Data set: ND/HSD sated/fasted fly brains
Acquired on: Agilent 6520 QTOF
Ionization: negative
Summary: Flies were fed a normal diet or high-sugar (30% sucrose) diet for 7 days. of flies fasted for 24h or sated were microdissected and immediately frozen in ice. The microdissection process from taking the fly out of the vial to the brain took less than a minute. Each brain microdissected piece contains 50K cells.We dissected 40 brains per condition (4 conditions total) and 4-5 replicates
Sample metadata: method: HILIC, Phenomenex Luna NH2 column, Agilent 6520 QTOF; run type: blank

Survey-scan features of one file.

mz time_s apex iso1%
444.973 1883 5.2e2 -
294.890 1884 1.2e3 -
417.074 1884 8.4e2 -
272.879 1884 7.7e2 -
174.058 1884 7.5e2 -
198.956 1884 5.4e2 -
137.936 1885 7.0e2 -
356.994 1887 1.1e3 -
430.834 1887 1.0e3 -
364.889 1887 9.9e2 -
516.797 1887 7.0e2 -
241.216 1887 6.5e2 -
193.052 1888 1.0e3 -
371.872 1888 6.1e2 -
193.055 1889 1.2e3 -
173.077 1889 6.4e2 -
517.845 1890 1.2e3 -
354.853 1890 8.3e2 -
706.996 1890 5.4e2 -
233.042 1891 1.0e3 -
314.903 1893 8.6e2 -
134.972 1893 6.4e2 -
313.903 1893 5.6e2 -
174.063 1894 7.3e2 -
227.200 1894 7.2e2 -
1042.039 1894 6.7e2 -
314.898 1895 6.9e2 -
442.868 1895 5.6e2 -
276.928 1895 5.2e2 -
293.891 1896 1.2e3 -
176.929 1896 7.0e2 -
205.159 1896 5.7e2 -
257.924 1897 1.2e3 -
520.850 1897 7.4e2 -
254.905 1898 7.0e2 -
141.017 1899 6.6e2 -
196.907 1899 5.5e2 -
502.839 1899 5.2e2 -
177.043 1900 8.6e2 -
656.792 1901 8.6e2 -
413.873 1901 8.4e2 -
129.091 1901 7.1e2 -
177.039 1902 1.1e3 -
138.938 1902 7.6e2 -
538.942 1902 5.5e2 -
477.838 1903 9.8e2 -
354.851 1903 8.6e2 -
807.992 1904 6.2e2 -
706.992 1904 6.1e2 -
537.803 1904 5.7e2 -
253.020 1905 9.3e2 -
330.917 1905 7.4e2 -
501.837 1905 7.2e2 -
499.845 1906 5.5e2 -
168.962 1907 5.5e2 -
193.055 1908 1.3e3 -
594.775 1908 9.4e2 -
117.000 1908 5.8e2 -
554.816 1908 5.7e2 -
247.048 1909 1.2e3 -
150.935 1910 1.2e3 -
441.868 1910 6.5e2 -
265.148 1911 1.1e3 -
235.180 1911 9.7e2 -
455.834 1913 9.0e2 -
196.904 1913 7.1e2 -
115.077 1914 1.1e3 -
364.890 1914 8.8e2 -
233.043 1915 9.4e2 -
1031.978 1915 8.1e2 -
176.930 1916 1.1e3 -
209.068 1916 9.5e2 -
314.897 1916 7.6e2 -
311.905 1916 6.9e2 -
339.896 1916 6.4e2 -
212.911 1917 8.6e2 -
311.901 1917 7.4e2 -
174.058 1917 6.1e2 -
553.810 1917 5.4e2 -
442.870 1917 5.2e2 -
380.905 1918 1.1e3 -
656.792 1918 8.7e2 -
138.935 1918 5.8e2 -
173.079 1919 6.3e2 -
227.200 1919 5.8e2 -
195.036 1919 5.3e2 -
441.877 1920 5.3e2 -
227.204 1921 6.8e2 -
413.871 1922 7.7e2 -
212.915 1922 6.2e2 -
612.781 1922 5.8e2 -
353.857 1922 5.3e2 -
313.905 1923 5.7e2 -
605.996 1924 6.0e2 -
354.855 1925 8.6e2 -
138.939 1925 6.8e2 -
256.237 1925 6.0e2 -
265.146 1926 9.7e2 -
339.896 1927 6.3e2 -
254.905 1927 5.8e2 -
